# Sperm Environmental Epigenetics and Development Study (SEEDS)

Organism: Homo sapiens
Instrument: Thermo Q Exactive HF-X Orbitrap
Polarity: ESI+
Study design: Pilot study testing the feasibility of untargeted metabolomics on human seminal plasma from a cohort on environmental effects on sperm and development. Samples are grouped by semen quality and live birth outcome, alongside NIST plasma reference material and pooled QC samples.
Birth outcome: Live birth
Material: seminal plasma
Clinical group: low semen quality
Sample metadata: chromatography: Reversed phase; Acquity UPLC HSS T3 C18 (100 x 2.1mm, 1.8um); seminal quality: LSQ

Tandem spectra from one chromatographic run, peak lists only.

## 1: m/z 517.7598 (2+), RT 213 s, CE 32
LARGE [over 33%]	130.0503; 147.0767
MEDIUM [8 to 33%]	84.0446; 84.0808; 101.0712; 129.0664; 129.1020; 218.1142; 490.2618; 888.4337

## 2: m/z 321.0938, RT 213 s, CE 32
LARGE [over 33%]	188.0545; 189.0569

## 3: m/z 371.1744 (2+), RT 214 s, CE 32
LARGE [over 33%]	60.0447; 106.0501; 120.0810
MEDIUM [8 to 33%]	84.0442; 84.0810; 102.0550; 129.1025; 353.1623; 471.2203
SMALL [up to 8%]	88.0391

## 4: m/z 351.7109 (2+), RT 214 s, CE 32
LARGE [over 33%]	72.0808; 86.0965; 129.1024; 185.1650; 490.2627
MEDIUM [8 to 33%]	84.0809; 186.1242; 213.1601; 257.1617; 344.1940

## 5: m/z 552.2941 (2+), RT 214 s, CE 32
LARGE [over 33%]	129.1024; 552.2949
MEDIUM [8 to 33%]	84.0444; 84.0810; 101.0711; 576.3093; 691.3367
SMALL [up to 8%]	157.0992; 477.2455; 819.4224

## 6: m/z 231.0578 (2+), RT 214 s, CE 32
LARGE [over 33%]	75.0444; 84.9597; 113.0346; 136.9049; 164.9002; 170.9143; 183.9137; 187.0033; 188.9248; 216.9200

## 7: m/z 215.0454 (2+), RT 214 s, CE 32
LARGE [over 33%]	116.0705
MEDIUM [8 to 33%]	72.0810; 84.9597; 86.0968; 112.9910; 113.0346; 154.9428; 187.0016; 187.1443; 196.9191

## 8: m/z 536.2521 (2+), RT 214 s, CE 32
LARGE [over 33%]	110.0714; 536.2527
MEDIUM [8 to 33%]	253.0933; 421.7172; 422.2176; 527.2490; 527.7413; 590.3422; 705.3690
SMALL [up to 8%]	462.2430

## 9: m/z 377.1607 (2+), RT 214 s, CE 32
LARGE [over 33%]	57.5605; 75.7004; 88.0387; 110.0710; 130.0673; 260.2141; 284.3672; 308.1555; 526.1755; 553.2452

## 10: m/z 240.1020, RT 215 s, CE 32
LARGE [over 33%]	240.1015
SMALL [up to 8%]	86.0973; 154.0500; 181.9170; 182.0462; 196.0618; 222.0394; 226.0509; 227.0242; 229.0031

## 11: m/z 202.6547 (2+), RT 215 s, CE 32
LARGE [over 33%]	112.1122; 129.1388; 192.1021
MEDIUM [8 to 33%]	85.0759; 146.0966; 189.0012
SMALL [up to 8%]	58.0655; 84.0809; 120.0811; 170.9904

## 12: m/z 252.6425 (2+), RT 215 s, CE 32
LARGE [over 33%]	84.0446; 86.0965; 120.0809; 355.1729; 375.2343
MEDIUM [8 to 33%]	70.0653; 112.0870; 137.0463; 138.0493; 262.1509

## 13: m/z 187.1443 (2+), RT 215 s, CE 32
LARGE [over 33%]	86.0965; 101.0711; 142.1228; 172.9922; 187.1442
MEDIUM [8 to 33%]	116.0708; 116.9665; 129.1025; 144.9975; 147.1130

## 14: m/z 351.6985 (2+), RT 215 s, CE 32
LARGE [over 33%]	86.0966; 295.1566; 351.6986
MEDIUM [8 to 33%]	72.0808; 84.0445; 102.0552; 129.1025; 185.1655; 222.6548; 490.2586

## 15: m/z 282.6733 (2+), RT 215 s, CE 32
LARGE [over 33%]	84.0809; 110.0719; 156.0766; 251.1570; 280.1900; 282.6729; 285.0108; 300.0622; 301.0592; 409.2687

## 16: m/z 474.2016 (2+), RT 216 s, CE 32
LARGE [over 33%]	72.0809; 84.0444; 84.0808; 110.0713; 110.0970; 129.1029; 226.0749; 337.1525; 399.1917; 416.2104

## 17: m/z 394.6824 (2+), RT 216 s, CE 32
LARGE [over 33%]	60.0447; 102.0551; 147.0767; 494.7475; 503.2618
MEDIUM [8 to 33%]	84.0445; 129.0661; 175.0713; 538.2652; 546.7795

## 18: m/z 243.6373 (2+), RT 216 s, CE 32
LARGE [over 33%]	84.0443; 86.0965; 104.1071; 132.1019; 197.1286; 226.0688; 229.0006
MEDIUM [8 to 33%]	110.0719; 129.0664; 229.9297

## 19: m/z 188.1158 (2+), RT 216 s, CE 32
LARGE [over 33%]	86.0967; 142.1236; 173.9938
MEDIUM [8 to 33%]	84.0806; 87.0998; 101.0713; 143.1260; 147.1146; 148.1168; 174.9889

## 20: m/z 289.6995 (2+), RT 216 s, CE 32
LARGE [over 33%]	70.0653; 72.0809; 202.1074; 249.1800; 258.1830; 281.1866; 289.7003; 352.2482
MEDIUM [8 to 33%]	175.1192; 507.3176

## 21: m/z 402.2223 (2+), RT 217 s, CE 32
LARGE [over 33%]	345.6801; 402.2222
MEDIUM [8 to 33%]	74.0601; 222.6561; 287.1771; 346.1811
SMALL [up to 8%]	70.0653; 84.0445; 203.1028; 230.6350

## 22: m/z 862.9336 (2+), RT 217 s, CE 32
LARGE [over 33%]	755.8710; 862.9368
MEDIUM [8 to 33%]	129.1024; 187.1443; 756.3611
SMALL [up to 8%]	216.0985; 261.1559; 332.1947; 747.3551; 756.8506

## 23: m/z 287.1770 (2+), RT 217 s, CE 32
LARGE [over 33%]	230.6351; 287.1773
MEDIUM [8 to 33%]	70.0653; 84.0445; 86.0965; 112.0872; 175.1191; 221.6301; 222.6575; 231.1360

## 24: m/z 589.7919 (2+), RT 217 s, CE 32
LARGE [over 33%]	589.7928
MEDIUM [8 to 33%]	581.2803; 581.7787
SMALL [up to 8%]	102.0552; 129.0662; 147.0765; 175.0717; 187.1446; 532.7725; 545.2858

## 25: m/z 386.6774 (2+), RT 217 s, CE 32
LARGE [over 33%]	72.0810; 84.0808; 129.1025; 209.0559; 227.0663; 240.1340; 262.1398; 337.1519; 373.1718
MEDIUM [8 to 33%]	110.0716

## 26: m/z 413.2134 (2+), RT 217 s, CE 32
LARGE [over 33%]	413.2124
MEDIUM [8 to 33%]	347.6658; 356.6710
SMALL [up to 8%]	70.0653; 326.6555; 348.1650; 391.1970; 404.2086; 404.7178; 630.3187

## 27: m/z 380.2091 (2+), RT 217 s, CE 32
LARGE [over 33%]	323.6670; 380.2143
MEDIUM [8 to 33%]	84.0445; 102.0552; 130.0502; 136.0762; 147.0458; 162.0919; 206.0821; 287.1767

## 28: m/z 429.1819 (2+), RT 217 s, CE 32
LARGE [over 33%]	407.1690
MEDIUM [8 to 33%]	70.0654; 112.0872; 305.1332; 320.6103; 363.1431; 363.6447; 389.1579; 406.6668; 407.6699

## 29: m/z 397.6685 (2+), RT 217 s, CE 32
LARGE [over 33%]	72.0810; 129.1027; 397.6689
MEDIUM [8 to 33%]	70.0655; 84.0450; 84.0813; 101.0713; 227.0673; 239.1526; 772.3472

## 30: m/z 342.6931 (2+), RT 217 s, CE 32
LARGE [over 33%]	286.1510; 342.6931
MEDIUM [8 to 33%]	70.0653; 84.0445; 86.0965; 112.0870; 222.6558; 286.6463; 313.1689
SMALL [up to 8%]	166.1136

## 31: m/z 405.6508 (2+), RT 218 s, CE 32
LARGE [over 33%]	330.1271; 330.6226; 339.1318; 396.6459; 397.1447; 405.6472
MEDIUM [8 to 33%]	70.0655; 84.0814; 339.6252; 348.1379

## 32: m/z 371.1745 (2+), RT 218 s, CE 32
LARGE [over 33%]	82.0767; 84.0817; 106.0499; 110.0710; 112.1112; 120.0803; 129.1380; 140.0686
MEDIUM [8 to 33%]	199.4615; 444.4369

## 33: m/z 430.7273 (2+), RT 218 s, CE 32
LARGE [over 33%]	129.1024; 147.0767
MEDIUM [8 to 33%]	72.0809; 84.0445; 84.0809; 101.0711; 130.0500; 157.0975; 234.1089
SMALL [up to 8%]	240.1339

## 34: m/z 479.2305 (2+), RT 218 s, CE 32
LARGE [over 33%]	84.0445; 84.0810; 87.0555; 88.0394; 110.0715; 130.0498; 136.0752; 147.0765; 253.0930; 479.2299

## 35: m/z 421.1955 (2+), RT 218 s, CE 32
LARGE [over 33%]	399.1828; 421.1964
MEDIUM [8 to 33%]	72.0807; 110.0710; 129.1029; 297.1468; 312.6251; 333.6344; 390.6691; 399.6844

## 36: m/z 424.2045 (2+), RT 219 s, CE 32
LARGE [over 33%]	424.2025
MEDIUM [8 to 33%]	72.0808; 84.0442; 84.0808; 129.1028; 358.6588; 374.1751; 392.1898; 392.6885; 415.1889

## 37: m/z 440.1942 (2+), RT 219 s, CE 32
LARGE [over 33%]	258.1332; 276.1443; 418.1591; 424.1800
MEDIUM [8 to 33%]	110.0719; 230.1370; 415.1762; 418.6620; 422.1908; 424.6766

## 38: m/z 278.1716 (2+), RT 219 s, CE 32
LARGE [over 33%]	214.1439; 242.1389; 260.1494
MEDIUM [8 to 33%]	86.0964; 145.0739; 232.1541; 278.1728
SMALL [up to 8%]	140.1069; 196.1340; 221.6302

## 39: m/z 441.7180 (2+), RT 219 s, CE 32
LARGE [over 33%]	129.1024; 441.7177
MEDIUM [8 to 33%]	70.0652; 72.0809; 84.0443; 84.0807; 101.0709; 157.0969; 187.1433; 355.1609

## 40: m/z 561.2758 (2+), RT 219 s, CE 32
LARGE [over 33%]	130.0502; 147.0768
MEDIUM [8 to 33%]	84.0446; 84.0807; 101.0714; 129.1024; 218.1126; 362.1662; 561.2707; 975.4733

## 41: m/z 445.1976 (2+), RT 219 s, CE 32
LARGE [over 33%]	70.0652; 84.0810; 86.0965; 110.0721; 129.1025; 142.1092; 187.1447
MEDIUM [8 to 33%]	84.0446; 522.2197; 522.5530

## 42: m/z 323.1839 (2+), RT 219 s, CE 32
LARGE [over 33%]	70.0657; 84.0439; 110.0718; 218.8686; 258.8619; 276.8712; 278.1871; 301.1893; 301.6912; 308.8999

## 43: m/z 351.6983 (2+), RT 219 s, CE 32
LARGE [over 33%]	295.1561; 351.6981
MEDIUM [8 to 33%]	84.0444; 102.0553; 222.6557; 286.1504; 287.1801; 295.6580; 342.6941; 343.1866

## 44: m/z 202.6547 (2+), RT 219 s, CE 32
LARGE [over 33%]	112.1121; 129.1387
MEDIUM [8 to 33%]	146.0966; 156.1391; 189.0009; 192.1023
SMALL [up to 8%]	84.0807; 156.1029; 170.9902; 185.0053

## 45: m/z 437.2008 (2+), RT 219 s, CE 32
LARGE [over 33%]	70.0656; 81.0262; 84.0446; 84.0810; 101.0706; 110.0714; 129.1037; 137.5823; 187.1469; 346.1189

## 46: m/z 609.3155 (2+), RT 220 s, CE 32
LARGE [over 33%]	609.3162
MEDIUM [8 to 33%]	129.1021; 172.0716; 271.1396; 600.8017; 691.3380
SMALL [up to 8%]	144.0772; 576.3102; 819.4349; 947.4946

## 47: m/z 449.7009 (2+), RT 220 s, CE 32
LARGE [over 33%]	449.6999
MEDIUM [8 to 33%]	72.0805; 84.0443; 84.0806; 101.0710; 129.1023; 130.0502; 385.6716; 432.1851; 441.1841

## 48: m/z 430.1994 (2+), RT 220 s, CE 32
LARGE [over 33%]	129.1023; 147.0767
MEDIUM [8 to 33%]	72.0809; 84.0440; 84.0818; 101.0711; 130.0503; 157.0961

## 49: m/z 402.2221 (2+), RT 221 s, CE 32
LARGE [over 33%]	402.2220
MEDIUM [8 to 33%]	74.0600; 287.1754; 345.6811; 346.1787
SMALL [up to 8%]	70.0650; 84.0443; 203.1030; 222.6579; 230.6345

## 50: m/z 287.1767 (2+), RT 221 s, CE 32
LARGE [over 33%]	112.0506; 136.0620; 230.6357; 287.1788
MEDIUM [8 to 33%]	70.0655; 84.0445; 86.0966; 175.1200; 222.6556; 231.1364

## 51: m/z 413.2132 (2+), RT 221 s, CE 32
LARGE [over 33%]	70.0651; 84.0807; 110.0714; 301.1408; 326.1234; 347.6654
MEDIUM [8 to 33%]	113.9546; 189.0168; 239.7381; 595.2523

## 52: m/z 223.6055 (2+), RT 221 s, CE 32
LARGE [over 33%]	207.0324; 226.0437; 227.0215
MEDIUM [8 to 33%]	208.0318; 209.0119; 228.0226
SMALL [up to 8%]	56.2568; 191.0028; 210.0132

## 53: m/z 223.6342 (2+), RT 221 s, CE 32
LARGE [over 33%]	207.0324; 226.0437; 227.0216
MEDIUM [8 to 33%]	208.0328; 209.0113
SMALL [up to 8%]	56.2567; 56.2635; 191.0021; 210.0140; 228.0221

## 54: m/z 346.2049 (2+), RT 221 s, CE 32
LARGE [over 33%]	84.0808; 286.1812; 346.2062
MEDIUM [8 to 33%]	110.0717; 182.0443; 264.1815; 272.1823; 286.6823; 294.6895; 350.2314

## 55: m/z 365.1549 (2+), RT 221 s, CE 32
LARGE [over 33%]	60.0447; 84.0445; 102.0548; 129.0660; 163.0716; 185.0539; 240.0982; 347.0353; 371.1535; 472.2012

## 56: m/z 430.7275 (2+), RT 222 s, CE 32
LARGE [over 33%]	84.0445; 110.0720; 129.1023
MEDIUM [8 to 33%]	70.0646; 72.0811; 84.0815; 101.0708; 130.0504; 147.0765; 157.0982

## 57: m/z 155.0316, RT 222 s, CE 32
LARGE [over 33%]	113.0190; 141.0137
MEDIUM [8 to 33%]	90.9035; 93.9357; 95.0082; 106.9438; 108.9597; 122.9288; 123.0029; 140.9400

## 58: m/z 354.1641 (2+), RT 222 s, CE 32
LARGE [over 33%]	60.0447; 72.0809; 129.0661; 163.0712; 240.0965
MEDIUM [8 to 33%]	76.0393; 84.0441; 258.1090; 392.1567; 410.1644

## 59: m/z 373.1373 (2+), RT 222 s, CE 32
LARGE [over 33%]	364.1301; 364.6306; 373.1364
MEDIUM [8 to 33%]	84.0441; 110.0717; 313.6067; 335.6198; 336.1188; 342.1190; 355.1245

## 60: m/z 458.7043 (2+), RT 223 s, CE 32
LARGE [over 33%]	84.0447; 84.0812; 129.1021; 185.0919; 213.0874; 229.0815; 262.1390
MEDIUM [8 to 33%]	72.0805; 101.0706; 240.1327
